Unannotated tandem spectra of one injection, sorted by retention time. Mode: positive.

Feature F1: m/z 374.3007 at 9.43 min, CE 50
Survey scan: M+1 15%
67.237/100
86.267/94
52.771/83

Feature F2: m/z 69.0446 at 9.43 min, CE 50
69.045/100
63.009/10

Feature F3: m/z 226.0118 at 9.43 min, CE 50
85.090/100
173.839/99
59.943/94
134.018/93

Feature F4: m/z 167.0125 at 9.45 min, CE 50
84.960/100
125.107/55
107.925/53

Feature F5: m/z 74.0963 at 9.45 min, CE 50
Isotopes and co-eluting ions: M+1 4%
74.096/100
46.065/12

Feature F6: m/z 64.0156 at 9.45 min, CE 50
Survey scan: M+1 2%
49.507/100
49.596/88
51.075/83

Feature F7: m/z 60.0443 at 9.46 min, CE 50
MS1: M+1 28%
60.044/100
43.018/39
42.034/2
47.177/1
55.493/1

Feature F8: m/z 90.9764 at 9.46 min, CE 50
51.493/100
53.810/99

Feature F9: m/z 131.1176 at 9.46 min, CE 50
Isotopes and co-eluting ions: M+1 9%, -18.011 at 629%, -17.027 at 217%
131.118/100
131.162/41

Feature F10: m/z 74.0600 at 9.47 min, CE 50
46.065/100

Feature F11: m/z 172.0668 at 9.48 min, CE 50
77.027/100
60.057/53
126.100/31
67.054/23
160.964/23

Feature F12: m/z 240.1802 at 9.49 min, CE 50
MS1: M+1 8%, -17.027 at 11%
50.354/100
94.473/96
117.419/89
58.703/84
146.973/79
158.917/79

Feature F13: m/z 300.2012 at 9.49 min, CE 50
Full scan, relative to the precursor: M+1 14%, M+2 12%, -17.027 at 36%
89.060/100
119.953/87
118.932/81
62.089/68
124.957/68

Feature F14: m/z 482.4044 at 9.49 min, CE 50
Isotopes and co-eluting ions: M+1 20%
396.179/100
94.926/94
155.168/93
67.017/85
70.047/75

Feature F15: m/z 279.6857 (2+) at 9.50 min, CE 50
279.686/100
206.152/44
84.081/26
120.080/21
183.149/16
70.065/13
306.220/12
138.091/6
240.170/5
67.054/5

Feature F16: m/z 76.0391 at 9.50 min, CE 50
76.039/100
47.495/55

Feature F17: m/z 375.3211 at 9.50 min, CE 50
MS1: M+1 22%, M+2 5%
54.104/100
112.377/98
220.540/96
50.386/82
56.117/81
105.870/81

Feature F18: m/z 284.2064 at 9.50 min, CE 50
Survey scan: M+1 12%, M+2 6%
177.817/100
256.844/93
144.258/92
60.576/85
56.722/81
55.605/80
68.878/76
125.549/76
62.697/75
117.437/75

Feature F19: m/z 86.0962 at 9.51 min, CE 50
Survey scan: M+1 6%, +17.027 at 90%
86.097/100
86.060/29

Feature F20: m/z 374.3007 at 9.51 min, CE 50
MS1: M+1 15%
269.566/100
203.267/94
284.887/89
182.139/78
136.263/77

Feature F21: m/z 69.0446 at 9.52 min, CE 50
69.045/100
46.699/13
44.610/13
67.498/12
51.019/12

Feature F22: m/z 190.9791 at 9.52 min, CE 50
141.389/100
58.564/86
60.454/86
74.960/84
61.983/80
45.139/76
46.260/76

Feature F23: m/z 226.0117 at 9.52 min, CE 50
157.115/100
52.659/93
69.307/87
69.983/85
128.792/83

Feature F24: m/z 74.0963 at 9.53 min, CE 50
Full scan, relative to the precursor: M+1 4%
74.096/100
46.065/11

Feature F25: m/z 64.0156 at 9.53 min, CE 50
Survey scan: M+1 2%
52.266/100
51.532/97

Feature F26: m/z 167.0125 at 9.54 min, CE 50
84.960/100
55.068/59
73.105/55
89.975/47

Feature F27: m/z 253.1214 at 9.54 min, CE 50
253.120/100
68.099/52
96.061/46

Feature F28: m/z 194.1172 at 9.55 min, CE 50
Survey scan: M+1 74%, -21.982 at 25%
135.044/100
194.117/52
58.065/39
107.049/23
98.091/8

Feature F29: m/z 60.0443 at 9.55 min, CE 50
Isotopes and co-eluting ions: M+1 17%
60.044/100
43.018/34
42.034/1
53.203/1
46.251/1

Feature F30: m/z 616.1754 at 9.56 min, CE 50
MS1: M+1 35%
616.176/100
498.151/73
557.164/66
497.143/47
483.129/16
313.698/7
482.120/7
578.088/5
178.169/5
90.918/5

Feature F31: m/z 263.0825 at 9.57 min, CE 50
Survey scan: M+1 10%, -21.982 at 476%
263.085/100
157.134/9
84.081/6
238.561/4
89.571/4
69.563/4
75.644/3

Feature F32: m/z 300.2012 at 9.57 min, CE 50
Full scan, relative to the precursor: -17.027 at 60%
95.173/100
191.130/88
82.647/88
114.092/80

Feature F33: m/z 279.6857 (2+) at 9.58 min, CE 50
279.686/100
206.152/55
120.081/18
70.065/17
84.081/17
183.149/13
306.217/9
67.054/7
138.092/6
60.081/6

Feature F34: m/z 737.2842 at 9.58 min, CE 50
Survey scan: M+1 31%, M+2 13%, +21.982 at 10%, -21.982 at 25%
261.088/100
157.133/4

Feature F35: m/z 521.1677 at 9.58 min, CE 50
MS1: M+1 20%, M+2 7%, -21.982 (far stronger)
283.070/100
261.088/4
56.279/3
180.481/3
60.675/3

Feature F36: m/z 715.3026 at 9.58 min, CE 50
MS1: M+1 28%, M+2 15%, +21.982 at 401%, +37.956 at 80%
239.106/100
131.118/12
88.075/5
152.038/4
112.100/2

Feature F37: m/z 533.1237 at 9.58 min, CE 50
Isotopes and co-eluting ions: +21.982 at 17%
295.025/100
293.010/6
336.052/6
533.123/5
264.980/4
234.969/3
201.017/3

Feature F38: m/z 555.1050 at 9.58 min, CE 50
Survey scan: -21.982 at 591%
317.008/100
286.999/9
258.967/7
337.949/5

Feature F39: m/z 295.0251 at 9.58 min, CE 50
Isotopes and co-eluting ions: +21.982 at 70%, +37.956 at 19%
295.025/100
293.011/12
50.986/6
234.968/5

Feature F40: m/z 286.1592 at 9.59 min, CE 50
241.103/100
64.521/39
166.766/37

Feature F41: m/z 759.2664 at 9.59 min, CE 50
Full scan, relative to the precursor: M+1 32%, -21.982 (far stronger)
283.070/100
261.087/9
283.111/2
94.959/2
455.769/2

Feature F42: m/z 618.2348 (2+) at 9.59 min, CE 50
261.087/100
142.341/37
219.899/34
137.678/34
499.138/33
152.149/32

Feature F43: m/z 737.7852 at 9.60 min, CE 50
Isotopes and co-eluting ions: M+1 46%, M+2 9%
261.088/100
262.090/5
157.133/4

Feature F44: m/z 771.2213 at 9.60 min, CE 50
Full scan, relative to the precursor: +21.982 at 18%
295.025/100
533.123/23
293.008/5
336.053/5
264.979/3
201.017/2
234.968/2

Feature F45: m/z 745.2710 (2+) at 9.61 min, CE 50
261.089/100
277.063/67
507.170/18
642.514/18
349.979/17

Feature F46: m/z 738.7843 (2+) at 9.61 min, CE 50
261.088/100
262.091/39
263.085/14
157.134/4

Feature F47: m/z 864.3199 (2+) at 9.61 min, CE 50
261.088/100
277.061/58
171.301/8
421.203/6
447.323/6
214.769/6
187.590/6

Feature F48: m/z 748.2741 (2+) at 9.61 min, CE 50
283.070/100
261.088/98
1224.275/57
228.422/56
1117.021/51
199.476/50
580.583/48
198.861/42

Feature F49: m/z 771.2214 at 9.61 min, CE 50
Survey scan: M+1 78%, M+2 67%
297.021/100
298.023/85
296.025/83
536.122/51
535.121/21
534.123/13
295.026/13
338.049/7
340.946/6
354.134/5

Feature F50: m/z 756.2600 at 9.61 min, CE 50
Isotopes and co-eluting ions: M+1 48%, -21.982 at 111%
277.062/100
279.061/81
278.064/70
270.097/45
228.226/44
283.220/44
194.993/44

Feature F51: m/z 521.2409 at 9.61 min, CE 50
283.071/100
272.779/15
272.296/13
81.010/13
462.963/13
253.845/13

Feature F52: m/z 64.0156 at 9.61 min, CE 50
52.585/100
60.424/97

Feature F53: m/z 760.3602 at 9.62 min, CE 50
283.070/100
239.106/72
284.073/40
293.227/25
600.405/21
300.026/18

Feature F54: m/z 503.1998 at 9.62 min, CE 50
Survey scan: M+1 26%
247.092/100
239.106/40
114.072/9
263.087/8
265.102/7
221.096/6
264.089/4
64.046/4

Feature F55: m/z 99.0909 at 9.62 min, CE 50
71.955/100
47.585/91
41.581/83
52.302/81

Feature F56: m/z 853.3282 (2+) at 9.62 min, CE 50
239.106/100
277.061/52
616.180/11
515.152/10
498.153/8
557.165/7
240.108/7
228.424/7
278.063/5
1608.430/5

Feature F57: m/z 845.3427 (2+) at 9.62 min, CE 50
261.088/100
239.106/99
228.423/11
419.409/11
905.516/10
322.818/10
303.214/9

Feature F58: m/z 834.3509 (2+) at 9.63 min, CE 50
239.106/100
1464.446/6
676.365/6
1598.637/5
666.732/4

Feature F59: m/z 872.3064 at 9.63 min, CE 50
277.061/100
230.153/22
273.185/18
309.908/17

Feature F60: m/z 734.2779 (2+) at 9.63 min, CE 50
239.106/100
515.151/76
277.053/56
295.064/11
318.079/10
901.227/10
625.147/10

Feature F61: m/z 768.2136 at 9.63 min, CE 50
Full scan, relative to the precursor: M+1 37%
292.027/100
262.007/49
530.125/44
293.026/34
448.143/27
157.133/26
251.984/22
233.975/16
500.109/14

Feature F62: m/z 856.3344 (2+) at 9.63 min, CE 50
261.088/100
432.576/26
798.709/25
307.339/22

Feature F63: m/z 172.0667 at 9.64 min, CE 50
77.027/100
60.057/54
107.066/14
172.067/12
67.054/12
120.843/11
121.068/9

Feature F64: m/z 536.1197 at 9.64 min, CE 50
298.022/100
296.024/61
297.022/56
536.124/11
337.051/6
339.047/5
295.024/5
338.051/4
237.966/3
186.020/3

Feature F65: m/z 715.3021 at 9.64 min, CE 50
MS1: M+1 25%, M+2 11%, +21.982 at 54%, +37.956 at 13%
239.106/100
240.110/48
241.103/41
242.106/25
131.118/22
88.076/12
294.747/6

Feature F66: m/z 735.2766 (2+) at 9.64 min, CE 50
239.106/100
515.148/59
277.053/49
516.156/32
240.109/20
517.149/19
774.799/14
620.514/13
215.507/13
623.329/13

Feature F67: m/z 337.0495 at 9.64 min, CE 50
296.024/100
92.429/77
94.504/73
50.010/71
94.761/70

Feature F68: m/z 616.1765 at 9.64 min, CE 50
616.173/100
557.166/72
498.148/67
497.139/63
239.107/32
277.054/21
515.146/16
483.131/15
422.214/14
516.154/14

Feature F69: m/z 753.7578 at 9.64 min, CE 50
277.061/100
515.148/8
278.063/6
277.101/2
295.065/2

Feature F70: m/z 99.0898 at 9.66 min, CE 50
43.249/100
51.551/94
76.354/86
60.296/84
74.830/83
50.954/80
55.086/80

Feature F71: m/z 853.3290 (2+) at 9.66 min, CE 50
239.106/100
277.061/66
616.179/23
241.104/19
557.163/18
498.153/17
279.057/15
240.108/14
617.184/12

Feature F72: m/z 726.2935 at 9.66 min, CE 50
239.105/100
261.076/64
130.885/48
499.174/45
86.923/43

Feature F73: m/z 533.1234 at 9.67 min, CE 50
296.024/100
295.025/10
337.050/8
294.009/4
265.977/3
235.966/3

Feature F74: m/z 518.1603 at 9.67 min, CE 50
279.063/100
407.600/91

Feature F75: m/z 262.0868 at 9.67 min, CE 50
262.091/100
158.138/5
106.562/4
87.333/4
94.589/4
62.353/4
104.568/4
78.624/4
151.040/4
191.725/4

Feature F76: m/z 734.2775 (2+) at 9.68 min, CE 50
239.106/100
277.053/55
515.153/43
240.109/29
228.431/27
203.447/24
1069.628/22
960.886/22
261.083/20
184.889/19

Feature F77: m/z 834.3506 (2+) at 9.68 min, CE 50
239.106/100
1330.394/14
603.104/13
1606.728/13
809.528/13
810.670/12
248.506/12
1010.965/12
300.405/12
731.966/12

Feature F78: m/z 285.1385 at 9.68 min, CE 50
240.108/100
241.104/96
239.105/54
75.933/28
184.170/26

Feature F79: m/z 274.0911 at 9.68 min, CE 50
127.539/100
58.231/96
97.021/94
58.686/93
129.878/90
111.584/88
63.106/84

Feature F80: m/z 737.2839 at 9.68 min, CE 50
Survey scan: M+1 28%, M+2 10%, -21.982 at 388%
261.088/100
157.133/4

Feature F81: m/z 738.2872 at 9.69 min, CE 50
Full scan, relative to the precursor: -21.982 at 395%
261.088/100
262.091/46
157.134/4

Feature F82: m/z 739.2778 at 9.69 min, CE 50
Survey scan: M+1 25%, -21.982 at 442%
261.088/100
263.084/42
262.091/17
157.134/6

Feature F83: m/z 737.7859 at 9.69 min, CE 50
261.088/100
262.091/6
157.133/4

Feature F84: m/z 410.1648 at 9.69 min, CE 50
239.106/100
131.118/20
60.057/13
50.012/12
300.091/11

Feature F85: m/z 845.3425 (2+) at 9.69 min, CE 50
261.089/100
239.106/83
1318.115/29
1450.084/24
1317.046/23
414.304/22
549.774/21
365.091/20

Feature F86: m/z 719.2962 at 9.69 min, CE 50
241.101/100
239.105/100
240.110/40
131.118/29
107.992/14
105.883/12

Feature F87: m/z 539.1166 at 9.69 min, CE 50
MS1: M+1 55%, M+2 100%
301.019/100
539.120/14
128.095/11
299.003/8
270.973/7
500.601/5
300.170/4

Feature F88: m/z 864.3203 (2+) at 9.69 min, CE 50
261.089/100
277.061/69
691.128/22
352.835/21
178.928/20
268.626/20
444.563/20
1337.423/19

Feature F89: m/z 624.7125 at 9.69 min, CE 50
239.106/100
296.023/74
86.962/34
80.748/34

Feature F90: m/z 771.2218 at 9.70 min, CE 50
295.025/100
533.124/23
336.052/5
293.009/5
264.979/3

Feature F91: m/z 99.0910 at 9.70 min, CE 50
85.761/100
51.694/98
79.350/98
70.101/96
56.990/90

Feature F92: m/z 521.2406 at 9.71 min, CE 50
283.070/100
299.661/81
301.673/77
222.748/76
81.543/75
239.561/74
156.331/72
146.327/69
361.593/68

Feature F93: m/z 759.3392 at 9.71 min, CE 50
283.070/100
239.109/88
234.761/52
341.397/52
347.820/45
103.948/43

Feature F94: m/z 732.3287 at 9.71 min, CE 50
598.920/100
95.082/92
305.803/92
330.070/90
215.944/79

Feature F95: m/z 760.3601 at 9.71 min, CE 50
239.106/100
240.162/34
242.966/34
426.482/33
640.426/30

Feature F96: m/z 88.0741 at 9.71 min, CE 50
88.076/100
70.065/46
43.018/18
45.746/13
57.301/13
59.106/12

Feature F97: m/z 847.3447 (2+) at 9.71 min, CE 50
239.106/100
261.086/43
664.016/39
618.106/36
633.842/35
158.749/35
417.604/32
190.541/31

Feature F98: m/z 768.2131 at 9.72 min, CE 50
292.026/100
530.121/71
262.007/64
293.025/50
157.134/50
448.142/27
649.645/20
233.976/19
615.350/16
110.126/16

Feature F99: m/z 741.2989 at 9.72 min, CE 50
263.085/100
247.090/80
261.088/73
239.106/31
262.092/25
169.983/16

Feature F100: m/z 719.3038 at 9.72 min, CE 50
241.102/100
239.106/80
240.108/43
131.118/38
94.036/15

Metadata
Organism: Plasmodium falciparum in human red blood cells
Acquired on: Thermo Orbitrap Exploris 240
Sample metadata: health: infected; material: red blood cells; strain: PfD7-GFP; dose: 41 µM; time: 8 h; chromatography: HILIC; Atlantis Premier BEH Z-HILIC (100 x 2.1mm, 1.7um)
Project: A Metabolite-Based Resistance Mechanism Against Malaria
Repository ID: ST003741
